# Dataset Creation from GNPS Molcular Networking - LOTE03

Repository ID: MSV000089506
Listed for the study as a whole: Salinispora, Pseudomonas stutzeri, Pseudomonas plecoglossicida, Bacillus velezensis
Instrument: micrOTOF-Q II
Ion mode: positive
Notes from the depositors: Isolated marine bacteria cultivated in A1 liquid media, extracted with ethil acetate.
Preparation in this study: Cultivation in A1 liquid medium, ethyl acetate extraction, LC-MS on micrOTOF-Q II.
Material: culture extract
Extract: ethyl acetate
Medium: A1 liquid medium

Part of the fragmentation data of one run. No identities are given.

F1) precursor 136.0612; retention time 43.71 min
ms2 = [(91.046,100),(92.053,42),(117.055,15),(123.050,10)]

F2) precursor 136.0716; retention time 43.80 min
ms2 = [(77.984,4),(91.046,100),(92.051,25),(95.052,12),(120.036,27)]

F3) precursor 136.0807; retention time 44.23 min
ms2 = [(91.046,100),(91.222,5),(92.049,75),(120.033,47)]

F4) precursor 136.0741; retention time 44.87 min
ms2 = [(91.049,100),(91.302,3),(91.561,4),(92.052,26),(93.535,4),(120.013,14)]

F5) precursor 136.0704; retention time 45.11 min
ms2 = [(91.048,100),(92.055,15),(92.885,5),(105.979,7)]
